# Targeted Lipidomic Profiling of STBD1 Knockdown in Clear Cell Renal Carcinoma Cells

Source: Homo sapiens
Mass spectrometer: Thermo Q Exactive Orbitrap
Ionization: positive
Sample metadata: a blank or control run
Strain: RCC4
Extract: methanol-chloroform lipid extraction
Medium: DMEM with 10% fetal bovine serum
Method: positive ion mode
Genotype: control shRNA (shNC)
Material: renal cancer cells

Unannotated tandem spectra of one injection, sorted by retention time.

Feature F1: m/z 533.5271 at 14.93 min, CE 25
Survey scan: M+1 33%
477.462 (rel. int. 1);
533.527 (rel. int. 100)

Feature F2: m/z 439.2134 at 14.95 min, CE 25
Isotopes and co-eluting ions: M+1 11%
88.108 (rel. int. 7);
88.113 (rel. int. 41);
102.128 (rel. int. 100);
319.965 (rel. int. 5)

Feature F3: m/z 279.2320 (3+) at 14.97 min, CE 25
80.949 (rel. int. 79);
81.071 (rel. int. 17);
95.086 (rel. int. 19);
97.480 (rel. int. 15);
107.086 (rel. int. 13);
109.102 (rel. int. 11);
121.102 (rel. int. 12);
149.024 (rel. int. 19);
261.222 (rel. int. 30);
279.232 (rel. int. 100)

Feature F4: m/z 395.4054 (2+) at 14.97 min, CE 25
97.483 (rel. int. 18);
117.694 (rel. int. 8);
185.634 (rel. int. 8);
255.949 (rel. int. 8);
337.850 (rel. int. 11);
386.892 (rel. int. 92);
387.393 (rel. int. 30);
395.405 (rel. int. 100);
422.492 (rel. int. 7);
656.870 (rel. int. 9)

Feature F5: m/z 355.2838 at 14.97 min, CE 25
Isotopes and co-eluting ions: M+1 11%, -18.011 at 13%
97.482 (rel. int. 24);
109.102 (rel. int. 19);
303.492 (rel. int. 13);
355.283 (rel. int. 100)

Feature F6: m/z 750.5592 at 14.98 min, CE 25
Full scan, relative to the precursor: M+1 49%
88.113 (rel. int. 100);
646.930 (rel. int. 4)

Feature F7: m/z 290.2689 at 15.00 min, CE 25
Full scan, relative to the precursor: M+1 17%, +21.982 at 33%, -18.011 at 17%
80.024 (rel. int. 6);
90.977 (rel. int. 9);
222.879 (rel. int. 8);
242.249 (rel. int. 15);
288.260 (rel. int. 6);
290.268 (rel. int. 100)

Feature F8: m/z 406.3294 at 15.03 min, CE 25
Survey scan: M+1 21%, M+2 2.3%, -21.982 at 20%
93.466 (rel. int. 5);
97.481 (rel. int. 23);
127.679 (rel. int. 4);
172.471 (rel. int. 5);
213.292 (rel. int. 6);
230.576 (rel. int. 5);
254.114 (rel. int. 4);
360.324 (rel. int. 100);
406.329 (rel. int. 77)

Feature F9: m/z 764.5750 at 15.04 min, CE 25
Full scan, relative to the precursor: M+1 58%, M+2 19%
102.128 (rel. int. 100)

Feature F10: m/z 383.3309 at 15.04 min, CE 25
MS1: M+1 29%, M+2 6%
81.071 (rel. int. 8);
86.098 (rel. int. 4);
138.103 (rel. int. 3);
192.121 (rel. int. 3);
340.857 (rel. int. 4);
383.331 (rel. int. 100)

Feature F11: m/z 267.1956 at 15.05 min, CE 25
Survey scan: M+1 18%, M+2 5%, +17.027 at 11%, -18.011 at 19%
81.071 (rel. int. 50);
95.086 (rel. int. 55);
109.102 (rel. int. 46);
181.100 (rel. int. 38);
249.183 (rel. int. 49);
267.195 (rel. int. 100)

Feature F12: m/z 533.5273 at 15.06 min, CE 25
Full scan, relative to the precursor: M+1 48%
97.479 (rel. int. 4);
97.485 (rel. int. 6);
115.040 (rel. int. 3);
161.579 (rel. int. 3);
533.528 (rel. int. 100)

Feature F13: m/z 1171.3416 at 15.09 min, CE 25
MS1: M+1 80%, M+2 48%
128.010 (rel. int. 61);
214.948 (rel. int. 68);
385.667 (rel. int. 88);
407.322 (rel. int. 77);
680.056 (rel. int. 100)

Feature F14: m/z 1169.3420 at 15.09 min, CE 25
88.692 (rel. int. 22);
97.484 (rel. int. 100);
129.126 (rel. int. 22);
138.408 (rel. int. 23);
141.419 (rel. int. 27);
142.295 (rel. int. 23);
146.769 (rel. int. 24);
221.255 (rel. int. 24);
315.020 (rel. int. 26);
336.586 (rel. int. 25)

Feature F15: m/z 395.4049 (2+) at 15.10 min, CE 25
94.173 (rel. int. 6);
97.483 (rel. int. 10);
255.546 (rel. int. 7);
296.751 (rel. int. 8);
337.850 (rel. int. 15);
386.892 (rel. int. 90);
387.394 (rel. int. 26);
395.405 (rel. int. 100);
423.959 (rel. int. 8);
750.351 (rel. int. 8)

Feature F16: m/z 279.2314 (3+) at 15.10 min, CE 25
80.949 (rel. int. 89);
81.070 (rel. int. 14);
97.481 (rel. int. 23);
109.102 (rel. int. 12);
121.101 (rel. int. 16);
135.117 (rel. int. 13);
149.024 (rel. int. 14);
243.211 (rel. int. 16);
261.221 (rel. int. 22);
279.232 (rel. int. 100)

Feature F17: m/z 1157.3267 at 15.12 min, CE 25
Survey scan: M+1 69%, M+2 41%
115.114 (rel. int. 88);
116.044 (rel. int. 92);
179.177 (rel. int. 83);
261.721 (rel. int. 87);
408.054 (rel. int. 92);
437.906 (rel. int. 89);
865.270 (rel. int. 94);
938.586 (rel. int. 100)

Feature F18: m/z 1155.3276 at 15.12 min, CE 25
177.091 (rel. int. 60);
180.873 (rel. int. 100);
195.052 (rel. int. 59);
300.935 (rel. int. 65);
634.519 (rel. int. 68);
668.248 (rel. int. 69);
872.518 (rel. int. 62);
937.555 (rel. int. 59);
1014.185 (rel. int. 72);
1062.787 (rel. int. 64)

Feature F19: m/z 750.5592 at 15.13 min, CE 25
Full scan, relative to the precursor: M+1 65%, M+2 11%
88.113 (rel. int. 100);
226.952 (rel. int. 4);
230.213 (rel. int. 5);
230.234 (rel. int. 4);
548.925 (rel. int. 4)

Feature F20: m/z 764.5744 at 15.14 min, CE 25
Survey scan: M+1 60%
102.128 (rel. int. 100)

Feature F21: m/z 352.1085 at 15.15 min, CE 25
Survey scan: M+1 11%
102.128 (rel. int. 100)

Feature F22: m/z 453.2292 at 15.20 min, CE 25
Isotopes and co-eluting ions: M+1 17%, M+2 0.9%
102.128 (rel. int. 100)

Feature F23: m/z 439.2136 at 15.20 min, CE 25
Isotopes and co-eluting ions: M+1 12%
88.113 (rel. int. 48);
102.128 (rel. int. 100);
177.828 (rel. int. 5)

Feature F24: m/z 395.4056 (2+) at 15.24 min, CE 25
97.482 (rel. int. 10);
103.747 (rel. int. 7);
114.289 (rel. int. 7);
241.870 (rel. int. 7);
337.850 (rel. int. 9);
386.892 (rel. int. 100);
387.393 (rel. int. 30);
395.405 (rel. int. 97);
493.481 (rel. int. 7);
727.630 (rel. int. 8)

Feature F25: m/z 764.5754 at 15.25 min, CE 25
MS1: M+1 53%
102.128 (rel. int. 100)

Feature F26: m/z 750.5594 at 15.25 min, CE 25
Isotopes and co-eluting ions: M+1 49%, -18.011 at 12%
88.113 (rel. int. 100);
412.174 (rel. int. 5);
551.929 (rel. int. 4)

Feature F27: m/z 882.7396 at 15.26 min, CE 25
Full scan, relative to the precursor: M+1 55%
93.078 (rel. int. 32);
136.944 (rel. int. 33);
241.129 (rel. int. 33);
447.345 (rel. int. 45);
465.068 (rel. int. 31);
717.563 (rel. int. 100);
733.563 (rel. int. 45)

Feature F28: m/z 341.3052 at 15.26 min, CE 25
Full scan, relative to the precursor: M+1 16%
95.086 (rel. int. 100);
109.101 (rel. int. 51);
118.078 (rel. int. 46);
164.843 (rel. int. 48);
341.304 (rel. int. 78)

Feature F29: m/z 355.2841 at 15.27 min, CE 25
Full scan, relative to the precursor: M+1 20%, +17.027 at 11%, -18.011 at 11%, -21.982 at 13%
84.880 (rel. int. 12);
95.086 (rel. int. 16);
290.285 (rel. int. 12);
355.283 (rel. int. 100)

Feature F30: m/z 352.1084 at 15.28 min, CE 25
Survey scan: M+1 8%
102.128 (rel. int. 100);
330.238 (rel. int. 5)

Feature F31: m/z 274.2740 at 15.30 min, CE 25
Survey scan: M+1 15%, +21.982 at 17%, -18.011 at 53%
239.870 (rel. int. 2);
274.274 (rel. int. 100)

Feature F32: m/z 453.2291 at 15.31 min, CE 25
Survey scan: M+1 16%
102.128 (rel. int. 100)

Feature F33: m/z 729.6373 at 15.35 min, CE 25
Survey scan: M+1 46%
166.014 (rel. int. 10);
423.025 (rel. int. 10);
476.293 (rel. int. 13);
729.639 (rel. int. 100)

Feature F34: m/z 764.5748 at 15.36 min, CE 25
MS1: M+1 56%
102.128 (rel. int. 100)

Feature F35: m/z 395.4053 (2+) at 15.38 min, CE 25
97.483 (rel. int. 19);
104.553 (rel. int. 7);
126.797 (rel. int. 7);
337.853 (rel. int. 8);
357.723 (rel. int. 9);
386.892 (rel. int. 95);
387.395 (rel. int. 20);
395.406 (rel. int. 100);
525.758 (rel. int. 7);
770.742 (rel. int. 8)

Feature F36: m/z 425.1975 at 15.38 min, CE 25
88.113 (rel. int. 100);
165.860 (rel. int. 21);
211.774 (rel. int. 22);
220.935 (rel. int. 30);
229.878 (rel. int. 20);
270.260 (rel. int. 21);
349.800 (rel. int. 23)

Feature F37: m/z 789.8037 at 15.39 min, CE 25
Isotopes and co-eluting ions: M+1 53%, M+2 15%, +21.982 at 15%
123.092 (rel. int. 7);
184.074 (rel. int. 6);
207.161 (rel. int. 11);
208.145 (rel. int. 7);
225.170 (rel. int. 7);
268.215 (rel. int. 3);
548.615 (rel. int. 4);
565.638 (rel. int. 13);
715.714 (rel. int. 7);
789.803 (rel. int. 100)

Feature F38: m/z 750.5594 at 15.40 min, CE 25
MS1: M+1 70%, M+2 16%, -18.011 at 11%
88.113 (rel. int. 100);
216.922 (rel. int. 5)

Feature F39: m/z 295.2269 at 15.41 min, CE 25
110.877 (rel. int. 39);
259.080 (rel. int. 43);
259.881 (rel. int. 36);
277.216 (rel. int. 94);
295.225 (rel. int. 100)

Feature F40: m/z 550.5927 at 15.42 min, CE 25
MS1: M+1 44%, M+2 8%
97.481 (rel. int. 3);
298.311 (rel. int. 2);
550.592 (rel. int. 100)

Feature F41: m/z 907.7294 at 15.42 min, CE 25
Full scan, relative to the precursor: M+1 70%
85.539 (rel. int. 47);
92.132 (rel. int. 59);
97.479 (rel. int. 100);
97.486 (rel. int. 92);
177.661 (rel. int. 57);
190.278 (rel. int. 52);
228.997 (rel. int. 53);
240.278 (rel. int. 50);
562.213 (rel. int. 62)

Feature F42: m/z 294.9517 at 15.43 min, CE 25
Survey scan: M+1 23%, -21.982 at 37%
81.070 (rel. int. 26);
277.217 (rel. int. 23);
294.952 (rel. int. 100)

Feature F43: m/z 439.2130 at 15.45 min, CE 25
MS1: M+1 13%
88.113 (rel. int. 42);
102.128 (rel. int. 100);
137.050 (rel. int. 6);
207.043 (rel. int. 6)

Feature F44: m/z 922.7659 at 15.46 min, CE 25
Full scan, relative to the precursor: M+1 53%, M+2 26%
96.908 (rel. int. 81);
146.982 (rel. int. 68);
374.760 (rel. int. 71);
580.199 (rel. int. 100);
580.275 (rel. int. 81);
689.339 (rel. int. 68);
888.775 (rel. int. 79);
890.349 (rel. int. 65)

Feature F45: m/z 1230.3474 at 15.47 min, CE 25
93.947 (rel. int. 72);
166.051 (rel. int. 78);
188.960 (rel. int. 100);
251.305 (rel. int. 78);
269.844 (rel. int. 82);
469.427 (rel. int. 84);
970.866 (rel. int. 90);
1131.152 (rel. int. 86)

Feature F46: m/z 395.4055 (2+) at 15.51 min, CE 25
93.478 (rel. int. 9);
97.480 (rel. int. 15);
97.485 (rel. int. 10);
177.563 (rel. int. 9);
230.776 (rel. int. 9);
337.850 (rel. int. 15);
386.892 (rel. int. 100);
387.393 (rel. int. 26);
395.406 (rel. int. 87);
418.032 (rel. int. 9)

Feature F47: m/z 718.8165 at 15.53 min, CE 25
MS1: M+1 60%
79.869 (rel. int. 5);
89.061 (rel. int. 1);
107.147 (rel. int. 1);
125.107 (rel. int. 5);
131.125 (rel. int. 1);
184.074 (rel. int. 2);
304.749 (rel. int. 1);
306.319 (rel. int. 1);
594.639 (rel. int. 5);
718.817 (rel. int. 100)

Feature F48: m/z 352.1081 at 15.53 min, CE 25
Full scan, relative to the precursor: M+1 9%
102.128 (rel. int. 100)

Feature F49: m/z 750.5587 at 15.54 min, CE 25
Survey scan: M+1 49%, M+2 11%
88.113 (rel. int. 100);
645.058 (rel. int. 4)

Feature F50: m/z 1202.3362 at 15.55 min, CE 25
91.058 (rel. int. 32);
167.056 (rel. int. 32);
225.043 (rel. int. 52);
239.095 (rel. int. 90);
285.010 (rel. int. 19);
299.062 (rel. int. 100);
355.069 (rel. int. 78);
359.029 (rel. int. 72);
415.037 (rel. int. 18);
429.090 (rel. int. 43)

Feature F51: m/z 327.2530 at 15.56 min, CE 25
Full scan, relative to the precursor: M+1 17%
80.949 (rel. int. 35);
81.071 (rel. int. 51);
89.060 (rel. int. 57);
95.086 (rel. int. 46);
109.102 (rel. int. 60);
127.112 (rel. int. 77);
133.087 (rel. int. 30);
217.198 (rel. int. 25);
226.850 (rel. int. 26);
327.253 (rel. int. 100)

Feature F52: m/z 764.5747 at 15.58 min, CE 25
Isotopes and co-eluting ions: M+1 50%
102.128 (rel. int. 100)

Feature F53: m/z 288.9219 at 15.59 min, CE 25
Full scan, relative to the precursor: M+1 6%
79.124 (rel. int. 5);
90.977 (rel. int. 100);
97.274 (rel. int. 5);
97.481 (rel. int. 9);
97.486 (rel. int. 5);
142.715 (rel. int. 5);
220.935 (rel. int. 44)

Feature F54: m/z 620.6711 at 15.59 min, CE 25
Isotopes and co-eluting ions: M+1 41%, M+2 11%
85.102 (rel. int. 21);
98.018 (rel. int. 14);
233.208 (rel. int. 14);
256.264 (rel. int. 100);
278.348 (rel. int. 15);
284.295 (rel. int. 98);
457.048 (rel. int. 15);
536.190 (rel. int. 16);
599.678 (rel. int. 19);
620.666 (rel. int. 28)

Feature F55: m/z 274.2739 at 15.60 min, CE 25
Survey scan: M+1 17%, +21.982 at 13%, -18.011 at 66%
256.264 (rel. int. 3);
274.274 (rel. int. 100)

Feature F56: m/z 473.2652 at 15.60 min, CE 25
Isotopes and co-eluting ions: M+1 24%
81.443 (rel. int. 59);
97.483 (rel. int. 100);
117.288 (rel. int. 61);
249.843 (rel. int. 58);
361.728 (rel. int. 66)

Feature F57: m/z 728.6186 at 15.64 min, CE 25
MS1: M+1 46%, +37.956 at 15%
83.011 (rel. int. 42);
167.104 (rel. int. 42);
195.099 (rel. int. 100);
200.138 (rel. int. 13);
211.095 (rel. int. 43);
239.039 (rel. int. 12);
497.311 (rel. int. 14);
563.448 (rel. int. 80);
579.438 (rel. int. 21);
728.616 (rel. int. 15)

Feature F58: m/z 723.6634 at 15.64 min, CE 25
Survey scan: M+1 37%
95.087 (rel. int. 29);
158.172 (rel. int. 29);
243.211 (rel. int. 36);
369.352 (rel. int. 100);
484.486 (rel. int. 29);
499.451 (rel. int. 32)

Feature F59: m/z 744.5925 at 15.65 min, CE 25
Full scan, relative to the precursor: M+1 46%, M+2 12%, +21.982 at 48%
178.157 (rel. int. 82);
184.073 (rel. int. 100);
398.486 (rel. int. 74);
596.036 (rel. int. 82)

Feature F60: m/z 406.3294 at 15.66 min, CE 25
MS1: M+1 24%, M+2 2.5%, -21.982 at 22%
111.876 (rel. int. 6);
157.948 (rel. int. 6);
360.324 (rel. int. 99);
406.329 (rel. int. 100)

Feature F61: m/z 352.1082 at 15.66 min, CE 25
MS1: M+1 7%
102.128 (rel. int. 100);
193.769 (rel. int. 4)

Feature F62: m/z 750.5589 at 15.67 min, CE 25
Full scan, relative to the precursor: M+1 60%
88.113 (rel. int. 100)

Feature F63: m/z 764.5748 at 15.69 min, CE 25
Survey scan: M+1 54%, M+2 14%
102.128 (rel. int. 100)

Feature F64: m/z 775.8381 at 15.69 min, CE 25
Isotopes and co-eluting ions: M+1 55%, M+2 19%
254.248 (rel. int. 32);
522.598 (rel. int. 21);
775.838 (rel. int. 100)

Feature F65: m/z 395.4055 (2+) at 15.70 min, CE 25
97.483 (rel. int. 50);
177.726 (rel. int. 8);
227.565 (rel. int. 8);
386.891 (rel. int. 76);
387.394 (rel. int. 9);
395.406 (rel. int. 100);
470.149 (rel. int. 8);
583.165 (rel. int. 8);
624.308 (rel. int. 9);
640.472 (rel. int. 8)

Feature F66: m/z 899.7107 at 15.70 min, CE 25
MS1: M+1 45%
176.133 (rel. int. 5);
234.893 (rel. int. 5);
252.270 (rel. int. 5);
506.341 (rel. int. 5);
538.551 (rel. int. 6);
549.484 (rel. int. 6);
774.566 (rel. int. 6);
892.780 (rel. int. 5);
899.708 (rel. int. 100)

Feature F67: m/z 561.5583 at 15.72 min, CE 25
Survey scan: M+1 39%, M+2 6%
97.482 (rel. int. 2);
140.393 (rel. int. 1);
561.558 (rel. int. 100)

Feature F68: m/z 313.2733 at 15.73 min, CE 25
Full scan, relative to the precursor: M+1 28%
80.949 (rel. int. 31);
81.070 (rel. int. 35);
83.086 (rel. int. 40);
85.102 (rel. int. 44);
95.086 (rel. int. 67);
109.102 (rel. int. 46);
271.227 (rel. int. 41);
313.273 (rel. int. 100)

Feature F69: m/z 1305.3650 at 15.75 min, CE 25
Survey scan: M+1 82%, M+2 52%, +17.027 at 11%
177.033 (rel. int. 57);
229.942 (rel. int. 100);
229.963 (rel. int. 73);
313.839 (rel. int. 65);
674.159 (rel. int. 72);
789.396 (rel. int. 73);
1174.693 (rel. int. 72)

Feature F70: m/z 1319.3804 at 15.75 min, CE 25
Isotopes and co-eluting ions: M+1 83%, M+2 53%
230.001 (rel. int. 100);
274.134 (rel. int. 53);
284.019 (rel. int. 51);
636.323 (rel. int. 55)

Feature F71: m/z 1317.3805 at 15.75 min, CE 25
95.820 (rel. int. 42);
97.481 (rel. int. 100);
200.772 (rel. int. 46);
550.048 (rel. int. 53);
639.042 (rel. int. 42)

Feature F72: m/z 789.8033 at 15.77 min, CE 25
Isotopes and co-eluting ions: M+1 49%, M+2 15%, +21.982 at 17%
123.092 (rel. int. 10);
184.074 (rel. int. 8);
207.161 (rel. int. 9);
208.146 (rel. int. 8);
225.172 (rel. int. 8);
268.213 (rel. int. 3);
565.640 (rel. int. 13);
715.717 (rel. int. 7);
755.444 (rel. int. 3);
789.803 (rel. int. 100)

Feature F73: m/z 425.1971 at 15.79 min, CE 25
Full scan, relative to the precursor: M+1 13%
88.113 (rel. int. 100);
102.128 (rel. int. 36);
107.892 (rel. int. 31);
365.109 (rel. int. 27)

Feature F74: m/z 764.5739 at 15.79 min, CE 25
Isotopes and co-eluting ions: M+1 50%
102.128 (rel. int. 100)

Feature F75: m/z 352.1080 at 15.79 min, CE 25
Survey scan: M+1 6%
97.480 (rel. int. 6);
102.128 (rel. int. 100)

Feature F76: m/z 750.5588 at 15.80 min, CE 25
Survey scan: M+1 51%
88.113 (rel. int. 100);
97.482 (rel. int. 28);
230.340 (rel. int. 5)

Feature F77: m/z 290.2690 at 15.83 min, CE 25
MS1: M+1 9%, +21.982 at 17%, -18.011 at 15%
90.977 (rel. int. 6);
122.081 (rel. int. 7);
145.838 (rel. int. 5);
195.108 (rel. int. 4);
207.264 (rel. int. 5);
242.248 (rel. int. 14);
290.268 (rel. int. 100)

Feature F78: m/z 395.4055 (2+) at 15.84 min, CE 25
90.055 (rel. int. 8);
97.484 (rel. int. 31);
157.129 (rel. int. 9);
283.130 (rel. int. 8);
382.019 (rel. int. 10);
384.131 (rel. int. 8);
386.893 (rel. int. 80);
387.394 (rel. int. 19);
395.405 (rel. int. 100);
522.595 (rel. int. 9)

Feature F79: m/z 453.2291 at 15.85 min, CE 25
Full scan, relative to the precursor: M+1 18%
102.128 (rel. int. 100)

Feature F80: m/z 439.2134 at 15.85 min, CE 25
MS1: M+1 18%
88.113 (rel. int. 46);
102.128 (rel. int. 100)

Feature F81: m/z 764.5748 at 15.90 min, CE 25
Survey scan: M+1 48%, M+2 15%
102.128 (rel. int. 100)

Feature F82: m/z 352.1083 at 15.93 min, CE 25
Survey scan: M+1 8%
97.483 (rel. int. 15);
102.128 (rel. int. 100)

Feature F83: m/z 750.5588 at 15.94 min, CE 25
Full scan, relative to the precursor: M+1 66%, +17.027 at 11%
88.113 (rel. int. 100)

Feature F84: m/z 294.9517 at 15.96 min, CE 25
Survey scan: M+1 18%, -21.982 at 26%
90.977 (rel. int. 38);
261.145 (rel. int. 33);
277.216 (rel. int. 42);
294.953 (rel. int. 100)

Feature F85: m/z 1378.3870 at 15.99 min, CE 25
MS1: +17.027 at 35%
75.989 (rel. int. 72);
90.108 (rel. int. 67);
119.156 (rel. int. 67);
125.833 (rel. int. 68);
126.982 (rel. int. 67);
177.907 (rel. int. 73);
230.268 (rel. int. 100);
378.047 (rel. int. 79);
404.856 (rel. int. 86);
457.729 (rel. int. 78)

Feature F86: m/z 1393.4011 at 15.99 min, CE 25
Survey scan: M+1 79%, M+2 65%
76.044 (rel. int. 81);
349.106 (rel. int. 85);
362.824 (rel. int. 100);
488.724 (rel. int. 74);
540.348 (rel. int. 82);
954.783 (rel. int. 90)

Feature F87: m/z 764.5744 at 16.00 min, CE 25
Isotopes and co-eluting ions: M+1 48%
102.128 (rel. int. 100)

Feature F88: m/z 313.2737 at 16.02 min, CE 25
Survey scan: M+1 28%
81.070 (rel. int. 25);
95.086 (rel. int. 35);
109.101 (rel. int. 31);
271.226 (rel. int. 35);
273.978 (rel. int. 21);
313.271 (rel. int. 100)

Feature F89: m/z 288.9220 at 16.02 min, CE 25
90.977 (rel. int. 100);
97.485 (rel. int. 7);
119.971 (rel. int. 5);
185.580 (rel. int. 6);
220.934 (rel. int. 51)

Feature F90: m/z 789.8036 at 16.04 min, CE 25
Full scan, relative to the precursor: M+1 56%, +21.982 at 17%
123.092 (rel. int. 12);
184.074 (rel. int. 6);
207.160 (rel. int. 10);
208.145 (rel. int. 7);
225.172 (rel. int. 7);
522.597 (rel. int. 3);
548.615 (rel. int. 3);
565.643 (rel. int. 8);
715.716 (rel. int. 9);
789.804 (rel. int. 100)

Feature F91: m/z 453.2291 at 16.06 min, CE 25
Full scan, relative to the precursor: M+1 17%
102.128 (rel. int. 100)

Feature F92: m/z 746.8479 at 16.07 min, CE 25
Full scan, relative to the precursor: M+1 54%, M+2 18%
82.978 (rel. int. 2);
82.983 (rel. int. 5);
105.106 (rel. int. 1);
112.978 (rel. int. 1);
184.074 (rel. int. 5);
193.089 (rel. int. 1);
235.187 (rel. int. 1);
284.884 (rel. int. 1);
605.178 (rel. int. 1);
746.849 (rel. int. 100)

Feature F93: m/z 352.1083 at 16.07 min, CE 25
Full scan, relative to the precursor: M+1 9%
102.128 (rel. int. 100)

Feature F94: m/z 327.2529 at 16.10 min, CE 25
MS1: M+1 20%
89.060 (rel. int. 46);
107.847 (rel. int. 33);
109.102 (rel. int. 64);
127.112 (rel. int. 82);
133.085 (rel. int. 53);
235.208 (rel. int. 35);
281.726 (rel. int. 26);
293.210 (rel. int. 25);
327.252 (rel. int. 100)

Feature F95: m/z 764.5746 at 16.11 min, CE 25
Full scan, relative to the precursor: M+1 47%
102.128 (rel. int. 100)

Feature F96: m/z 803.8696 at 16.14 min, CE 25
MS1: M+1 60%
282.279 (rel. int. 31);
522.598 (rel. int. 23);
803.870 (rel. int. 100)

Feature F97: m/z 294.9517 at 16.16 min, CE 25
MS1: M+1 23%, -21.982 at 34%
171.122 (rel. int. 28);
209.816 (rel. int. 33);
277.216 (rel. int. 39);
294.952 (rel. int. 100)

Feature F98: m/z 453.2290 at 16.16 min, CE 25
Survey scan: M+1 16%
102.128 (rel. int. 100)

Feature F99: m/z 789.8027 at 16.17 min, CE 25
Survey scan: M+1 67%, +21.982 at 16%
84.082 (rel. int. 4);
123.092 (rel. int. 12);
184.073 (rel. int. 7);
207.161 (rel. int. 9);
208.145 (rel. int. 6);
225.172 (rel. int. 9);
268.214 (rel. int. 4);
565.642 (rel. int. 10);
715.719 (rel. int. 9);
789.804 (rel. int. 100)

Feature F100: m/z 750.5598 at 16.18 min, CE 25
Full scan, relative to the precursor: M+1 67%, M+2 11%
88.113 (rel. int. 100)
